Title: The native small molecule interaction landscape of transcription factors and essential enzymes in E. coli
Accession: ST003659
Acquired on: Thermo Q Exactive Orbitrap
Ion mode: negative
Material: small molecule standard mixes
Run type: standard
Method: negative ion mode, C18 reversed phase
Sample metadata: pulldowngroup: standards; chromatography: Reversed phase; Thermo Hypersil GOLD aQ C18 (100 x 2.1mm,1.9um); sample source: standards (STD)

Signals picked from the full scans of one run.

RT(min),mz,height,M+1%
2.12,462.797,1.3e4,-
2.12,291.938,1.0e4,-
2.16,380.811,3.0e4,-
2.16,254.897,2.9e4,-
2.16,210.924,2.6e4,-
2.16,280.983,2.2e4,-
2.16,426.816,2.0e4,-
2.16,396.821,1.4e4,-
2.16,470.789,1.3e4,-
2.16,290.879,1.2e4,-
2.16,359.828,1.2e4,-
2.16,370.891,1.2e4,-
2.16,263.077,1.1e4,-
2.18,250.925,4.8e4,-
2.18,266.902,4.8e4,-
2.18,236.945,4.6e4,-
2.18,288.917,2.4e4,-
2.18,291.072,2.3e4,-
2.18,353.829,2.3e4,-
2.18,430.824,1.8e4,-
2.18,357.033,1.8e4,-
2.18,281.895,1.6e4,-
2.18,325.028,1.6e4,-
2.18,277.883,1.5e4,-
2.18,279.921,1.4e4,-
2.18,298.861,1.4e4,-
2.18,163.076,1.4e4,-
2.18,196.927,1.3e4,-
2.18,395.877,1.2e4,-
2.18,159.081,1.1e4,-
2.20,394.826,3.0e4,-
2.20,329.038,1.5e4,-
2.20,454.777,1.4e4,-
2.20,249.904,1.4e4,-
2.20,304.863,1.2e4,-
2.20,468.793,1.1e4,-
2.22,342.863,3.7e4,-
2.22,241.029,2.1e4,-
2.22,474.765,2.1e4,-
2.22,244.903,1.8e4,-
2.22,284.873,1.6e4,-
2.22,166.934,1.6e4,-
2.22,225.942,1.2e4,-
2.22,412.799,1.2e4,-
2.23,169.040,7.0e4,-
2.23,402.830,3.3e4,-
2.23,231.030,2.9e4,-
2.23,458.787,2.0e4,-
2.23,269.884,1.6e4,-
2.23,261.897,1.4e4,-
2.25,259.025,1.0e5,13
2.25,344.860,1.5e4,-
2.25,420.824,1.4e4,-
2.27,201.022,1.3e4,-
2.27,288.883,1.2e4,-
2.29,453.050,9.8e4,-
2.29,499.056,7.4e4,-
2.29,298.943,2.9e4,-
2.29,465.115,2.1e4,-
2.29,248.887,1.4e4,-
2.29,418.827,1.3e4,-
2.29,516.776,1.3e4,-
2.29,162.954,1.1e4,-
2.31,481.093,3.6e4,-
2.31,276.884,2.4e4,-
2.31,476.797,2.2e4,-
2.31,345.840,1.8e4,-
2.31,431.860,1.6e4,-
2.31,229.915,1.4e4,-
2.31,240.917,1.2e4,-
2.32,486.782,2.1e4,-
2.32,362.834,1.7e4,-
2.32,293.140,1.5e4,-
2.32,723.214,1.4e4,-
2.32,366.897,1.2e4,-
2.32,506.808,1.2e4,-
2.32,434.856,1.2e4,-
2.34,216.969,1.7e4,-
2.34,456.810,1.7e4,-
2.34,663.779,1.6e4,-
2.34,353.828,1.4e4,-
2.34,482.772,1.3e4,-
2.34,512.767,1.3e4,-
2.34,328.902,1.3e4,-
2.36,208.928,6.5e4,-
2.36,372.856,6.0e4,-
2.36,310.892,4.1e4,-
2.36,491.120,4.0e4,-
2.36,328.865,2.8e4,-
2.36,205.952,2.6e4,-
2.36,274.904,1.4e4,-
2.36,272.959,1.2e4,-
2.38,278.920,9.8e4,-
2.38,294.897,9.3e4,-
2.38,386.836,8.0e4,-
2.38,326.869,7.6e4,-
2.38,162.977,5.8e4,-
2.38,253.084,4.7e4,-
2.38,284.893,1.8e4,-
2.38,291.938,1.6e4,-
2.38,388.832,1.6e4,-
2.38,478.774,1.5e4,-
2.38,253.908,1.5e4,-
2.38,180.950,1.4e4,-
2.38,454.811,1.3e4,-
2.38,223.925,1.3e4,-
2.38,274.887,1.1e4,-
2.40,604.125,6.9e4,-
2.40,431.098,4.5e4,-
2.40,410.803,2.9e4,-
2.40,446.823,2.0e4,-
2.40,314.886,2.0e4,-
2.40,286.880,1.9e4,-
2.40,204.934,1.8e4,-
2.40,283.891,1.8e4,-
2.40,514.777,1.5e4,-
2.40,490.846,1.5e4,-
2.40,386.852,1.3e4,-
2.43,430.108,6.3e4,21
2.43,317.103,2.2e4,-
2.43,432.822,2.0e4,-
2.43,352.848,2.0e4,-
2.43,221.932,1.6e4,-
2.43,456.788,1.5e4,-
2.43,412.817,1.4e4,-
2.43,472.852,1.1e4,-
2.45,305.103,9.7e4,-
2.45,217.014,6.6e4,-
2.45,249.040,4.4e4,-
2.45,446.803,2.3e4,-
2.45,297.862,1.8e4,-
2.45,270.926,1.5e4,-
2.45,224.913,1.5e4,-
2.45,408.806,1.4e4,-
2.45,212.969,1.3e4,-
2.47,418.108,4.9e4,-
2.47,239.082,3.3e4,-
2.47,368.038,2.4e4,-
2.47,291.880,1.8e4,-
2.47,530.755,1.4e4,-
2.49,577.118,7.9e4,-
2.49,189.019,3.1e4,-
2.49,427.023,2.3e4,-
2.49,416.092,2.3e4,-
2.49,399.028,2.2e4,-
2.49,452.777,2.0e4,-
2.49,453.020,1.9e4,-
2.49,438.799,1.6e4,-
2.49,326.885,1.6e4,-
2.49,420.823,1.5e4,-
2.49,340.043,1.4e4,-
2.49,414.868,1.4e4,-
2.52,490.086,9.8e4,25
2.52,567.089,6.0e4,-
2.52,569.086,2.5e4,-
2.54,563.139,7.3e4,-
2.54,413.008,3.3e4,-
2.54,171.022,3.2e4,-
2.54,398.854,2.2e4,-
2.54,510.800,1.7e4,-
2.54,228.931,1.5e4,-
2.56,325.061,4.9e4,-
2.56,156.051,4.3e4,-
2.56,300.088,2.6e4,-
2.56,311.045,2.3e4,-
2.56,417.017,2.1e4,-
2.56,480.826,1.9e4,-
2.56,344.894,1.8e4,-
2.56,460.819,1.8e4,-
2.58,339.040,1.0e5,-
2.58,353.055,6.9e4,-
2.58,441.003,5.2e4,-
2.58,351.057,4.3e4,-
2.58,468.998,4.2e4,-
2.58,161.023,3.8e4,-
2.58,496.109,2.6e4,-
2.58,323.062,2.5e4,-
2.58,496.993,2.4e4,-
2.58,225.059,2.0e4,-
2.58,389.022,2.0e4,-
2.58,339.007,1.8e4,-
2.58,342.880,1.6e4,-
2.58,466.794,1.5e4,-
2.59,328.901,1.9e4,-
2.61,391.014,1.1e5,-
2.61,183.011,3.2e4,-
2.61,171.138,1.7e4,-
2.61,442.793,1.6e4,-
2.63,479.029,1.1e5,-
2.63,411.071,7.8e4,26
2.63,375.036,7.0e4,-
2.63,312.036,6.4e4,-
2.63,283.070,6.1e4,-
2.63,433.023,6.1e4,-
2.63,431.026,6.1e4,-
2.63,611.167,5.9e4,-
2.63,377.067,5.8e4,-
2.63,185.614,4.7e4,-
2.63,198.954,4.6e4,-
2.63,361.102,4.4e4,-
2.63,333.094,4.3e4,-
2.63,174.055,3.4e4,-
2.63,249.124,3.3e4,-
2.63,199.087,3.3e4,-
2.63,379.046,3.3e4,-
2.63,315.014,3.2e4,-
2.63,459.021,3.0e4,-
2.63,385.033,3.0e4,-
2.63,284.041,2.9e4,-
2.63,417.046,2.8e4,-
2.63,335.011,2.5e4,-
2.63,173.107,2.5e4,-
2.63,395.024,2.4e4,-
2.63,584.970,2.3e4,-
2.63,511.000,2.0e4,-
2.64,349.072,1.0e5,-
2.64,474.998,9.6e4,-
2.64,403.031,9.3e4,-
2.64,489.140,8.4e4,-
2.64,413.033,8.3e4,-
2.64,353.022,6.4e4,-
2.64,407.094,6.0e4,-
2.64,491.046,5.9e4,-
2.64,389.052,4.8e4,-
2.64,553.030,4.7e4,-
2.64,427.048,4.5e4,-
2.64,301.068,3.4e4,-
2.64,465.050,3.2e4,-
2.64,451.035,3.1e4,-
2.64,537.053,2.7e4,-
2.64,437.055,2.6e4,-
2.64,199.006,2.5e4,-
2.64,511.021,2.3e4,-
2.64,232.924,2.0e4,-
2.66,178.998,3.7e4,-
2.66,212.969,2.3e4,-
2.66,287.093,2.0e4,-
2.66,315.145,1.7e4,-
2.68,514.777,2.1e4,-
2.70,311.067,5.3e4,-
2.70,365.077,2.5e4,-
2.70,208.911,2.3e4,-
2.70,276.088,2.2e4,-
2.70,304.880,1.9e4,-
2.70,379.067,1.8e4,-
2.71,527.098,6.5e4,-
2.71,198.939,3.0e4,-
2.71,170.067,2.5e4,-
2.71,465.114,2.1e4,-
2.71,454.811,2.0e4,-
2.75,221.081,4.7e4,-
2.75,398.956,2.9e4,-
2.75,540.760,2.3e4,-
2.75,238.900,2.0e4,-
2.77,331.017,5.2e4,-
2.77,341.022,5.2e4,-
2.77,428.092,4.3e4,-
2.77,356.860,3.8e4,-
2.77,333.155,3.6e4,-
2.77,343.034,3.5e4,-
2.77,370.961,2.8e4,-
2.77,345.155,2.3e4,-
2.77,150.953,2.2e4,-
2.78,293.052,9.9e4,-
2.78,369.017,6.3e4,-
2.78,438.987,5.6e4,-
2.78,253.039,5.5e4,-
2.78,359.012,5.2e4,-
2.78,281.071,4.5e4,-
2.78,395.014,4.4e4,-
2.78,296.893,3.6e4,-
2.78,423.009,2.8e4,-
2.78,339.025,2.4e4,-
2.78,238.895,2.3e4,-
2.78,466.793,2.3e4,-
2.78,164.983,2.1e4,-
2.78,172.039,2.1e4,-
2.78,512.766,2.0e4,-
2.78,384.874,2.0e4,-
2.80,211.024,8.7e4,-
2.80,355.002,6.7e4,-
2.80,347.072,6.0e4,-
2.80,295.109,4.9e4,-
2.80,268.998,4.1e4,-
2.80,367.020,3.1e4,-
2.80,333.041,2.5e4,-
2.80,476.796,2.4e4,-
2.80,291.938,2.1e4,-
2.80,253.083,1.7e4,-
2.82,490.086,4.8e4,-
2.82,350.060,3.8e4,-
2.82,197.942,3.6e4,-
2.82,266.890,2.8e4,-
2.82,311.132,2.3e4,-
2.82,460.818,2.2e4,-
2.82,552.778,2.1e4,-
2.82,456.787,2.1e4,-
2.82,403.197,2.0e4,-
2.84,430.107,6.4e4,-
2.84,333.061,6.2e4,-
2.84,315.051,3.4e4,-
2.84,524.782,2.2e4,-
2.85,252.066,1.0e5,-
2.85,203.034,8.9e4,-
2.85,493.125,5.5e4,-
2.85,629.928,5.3e4,-
2.85,416.092,3.9e4,-
2.85,187.097,2.7e4,-
2.85,163.059,2.7e4,-
2.85,370.890,2.5e4,-
2.85,408.875,2.4e4,-
2.85,470.788,2.3e4,-
2.87,190.972,1.0e5,-
2.87,395.877,2.9e4,-
2.87,346.856,2.8e4,-
2.87,514.777,2.6e4,-
2.87,344.893,2.4e4,-
2.89,280.918,6.9e4,-
2.89,299.019,4.3e4,-
2.89,275.056,3.2e4,-
2.89,508.804,2.3e4,-
2.90,414.831,9.0e4,-
2.90,433.114,6.3e4,-
2.90,396.820,2.6e4,-
2.90,400.869,2.3e4,-
2.92,438.013,5.7e4,-
2.92,407.192,4.0e4,-
2.92,342.896,3.4e4,-
2.92,347.041,3.3e4,-
2.92,244.971,3.3e4,-
2.92,307.916,3.0e4,-
2.92,282.892,2.9e4,-
2.92,430.846,2.6e4,-
2.92,227.128,2.6e4,-
2.92,298.942,2.5e4,-
2.92,452.777,2.3e4,-
2.94,673.076,9.4e4,-
2.94,578.804,9.1e4,-
2.94,685.093,8.4e4,-
2.94,777.103,7.6e4,-
2.94,472.000,7.5e4,-
2.94,345.025,4.5e4,-
2.94,192.948,3.3e4,-
2.94,297.955,3.2e4,-
2.94,313.166,3.0e4,-
2.94,307.118,2.9e4,-
2.94,486.782,2.5e4,-
2.95,235.995,1.0e5,-
2.95,330.956,8.0e4,-
2.95,487.305,7.1e4,-
2.95,317.160,5.9e4,-
2.95,416.863,5.5e4,-
2.95,374.851,4.7e4,-
2.95,412.929,3.3e4,-
2.95,208.945,3.1e4,-
2.95,482.805,2.9e4,-
2.95,176.951,2.8e4,-
2.95,450.816,2.8e4,-
2.95,484.899,2.7e4,-
2.95,243.123,2.7e4,-
2.95,162.954,2.6e4,-
2.95,444.823,2.6e4,-
2.95,387.202,2.6e4,-
2.95,229.050,2.5e4,-
2.95,480.844,2.3e4,-
2.95,377.088,2.1e4,-
2.97,221.154,1.1e5,-
2.97,426.909,1.0e5,-
2.97,361.057,8.2e4,-
2.97,410.932,8.0e4,-
2.97,346.935,5.4e4,-
2.97,384.855,5.0e4,-
2.97,185.117,4.2e4,-
2.97,257.139,4.2e4,-
2.97,504.808,4.1e4,-
2.97,182.988,4.1e4,-
2.97,370.086,3.5e4,-
2.97,322.948,3.5e4,-
2.97,512.894,3.4e4,-
2.97,224.984,3.3e4,-
2.97,181.966,3.2e4,-
2.97,366.898,2.7e4,-
2.99,254.977,9.7e4,-
2.99,382.937,9.3e4,-
2.99,342.925,7.2e4,-
2.99,577.117,6.9e4,-
2.99,282.948,6.4e4,-
2.99,324.888,6.2e4,-
2.99,354.942,5.0e4,-
2.99,384.934,4.4e4,-
2.99,227.071,4.0e4,-
2.99,371.975,3.6e4,-
2.99,294.179,3.6e4,-
2.99,352.076,3.0e4,-
2.99,436.800,2.8e4,-
2.99,326.885,2.7e4,-
3.01,313.148,7.5e4,-
3.01,464.795,6.3e4,-
3.01,356.940,6.2e4,-
3.01,346.856,2.8e4,-
